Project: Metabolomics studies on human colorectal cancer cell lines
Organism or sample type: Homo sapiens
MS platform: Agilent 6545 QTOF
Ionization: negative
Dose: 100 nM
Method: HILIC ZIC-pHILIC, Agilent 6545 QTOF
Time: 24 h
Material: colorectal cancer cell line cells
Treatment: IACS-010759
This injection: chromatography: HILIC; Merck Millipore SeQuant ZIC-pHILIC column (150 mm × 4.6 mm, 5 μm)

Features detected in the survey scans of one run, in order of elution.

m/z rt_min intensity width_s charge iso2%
354.053 14.90 9.9e3 21 - -
174.958 14.90 7.6e3 5 - -
167.037 14.90 4.1e3 19 - -
342.025 14.90 2.1e3 28 - -
167.021 14.91 8.0e3 20 - -
246.065 14.91 2.4e3 14 - -
235.010 14.92 3.0e3 8 - -
240.160 14.93 2.3e3 24 - -
171.000 14.94 6.2e3 14 - -
239.160 14.94 3.0e3 6 - -
281.003 14.94 2.9e3 5 - -
477.730 14.94 2.3e3 57 - -
149.060 14.95 4.4e3 17 - -
391.093 14.95 2.3e3 66 - -
140.072 14.96 2.7e3 57 - -
352.098 14.98 8.9e3 5 - -
149.045 14.98 7.2e3 18 - -
71.024 14.98 6.8e3 29 - -
78.968 14.98 3.1e3 31 - -
252.033 14.98 2.5e3 7 - -
544.992 14.98 2.4e3 18 - -
247.047 14.98 2.2e3 17 - -
247.463 14.98 2.2e3 6 - -
137.987 15.00 8.9e3 145 - -
235.972 15.02 3.0e3 37 - -
560.900 15.04 5.8e3 11 - -
116.007 15.04 2.7e3 26 - -
211.001 15.04 2.5e3 18 - -
194.989 15.04 2.3e3 68 - -
300.041 15.04 2.1e3 10 - -
252.066 15.05 4.3e3 26 - -
326.053 15.05 3.1e3 23 - -
1005.008 15.05 2.5e3 437 - -
373.083 15.07 3.0e3 57 - -
189.034 15.08 3.2e3 21 - -
138.019 15.08 2.5e3 9 - -
116.929 15.08 2.4e3 44 - -
155.947 15.09 5.9e3 42 - -
233.039 15.09 3.0e3 29 - -
310.923 15.09 3.0e3 3 - -
170.997 15.10 6.6e3 29 - -
252.085 15.10 2.6e3 11 - -
231.005 15.11 2.8e3 15 - -
189.076 15.11 2.7e3 32 - -
435.106 15.12 4.5e3 12 - -
173.974 15.13 7.8e3 42 - -
171.012 15.13 3.6e3 29 - -
103.004 15.13 3.3e3 16 - -
188.955 15.13 3.0e3 38 - -
161.045 15.13 2.7e3 45 - -
96.990 15.14 4.1e3 8 - -
353.099 15.14 3.2e3 14 - -
331.001 15.14 2.9e3 5 - -
111.005 15.14 2.3e3 5 - -
325.205 15.16 2.8e3 43 - -
313.952 15.17 5.7e3 29 - -
416.112 15.17 3.3e3 35 - -
247.447 15.17 2.4e3 4 - -
257.933 15.17 2.2e3 18 - -
121.030 15.17 2.1e3 34 - -
164.038 15.18 5.6e3 18 - -
204.913 15.18 3.1e3 37 - -
311.188 15.18 3.0e3 44 - -
354.074 15.18 2.2e3 9 - -
292.911 15.19 5.1e3 16 - -
526.065 15.19 2.1e3 5 - -
156.948 15.20 4.5e3 34 - -
258.940 15.20 3.9e3 39 - -
300.041 15.20 2.5e3 8 - -
120.053 15.21 5.6e3 11 - -
494.992 15.21 3.0e3 3 - -
336.919 15.21 2.3e3 16 - -
174.957 15.22 1.0e4 43 - -
252.034 15.23 3.0e3 16 - -
127.040 15.25 4.5e3 22 - -
96.991 15.25 3.9e3 4 - -
155.962 15.25 3.2e3 37 - -
189.037 15.25 3.2e3 27 - -
310.923 15.25 3.1e3 10 - -
358.880 15.26 2.3e3 43 - -
163.040 15.27 6.4e3 24 - -
127.948 15.27 2.2e3 47 - -
127.026 15.28 8.1e3 22 - -
234.924 15.28 4.2e3 26 - -
79.958 15.29 2.7e3 41 - -
136.951 15.30 8.0e3 42 - -
294.902 15.30 3.6e3 35 - -
137.936 15.30 2.1e3 37 - -
166.054 15.31 8.8e3 275 - -
269.033 15.31 3.2e3 16 - -
191.017 15.31 3.1e3 86 - -
435.106 15.32 4.7e3 9 - -
138.000 15.34 4.0e3 254 - -
391.907 15.34 2.6e3 24 - -
478.062 15.34 2.2e3 45 - -
418.099 15.35 4.0e3 12 - -
411.089 15.35 3.4e3 40 - -
138.942 15.35 2.8e3 22 - -
416.982 15.35 2.5e3 16 - -
1047.904 15.35 2.5e3 42 - -
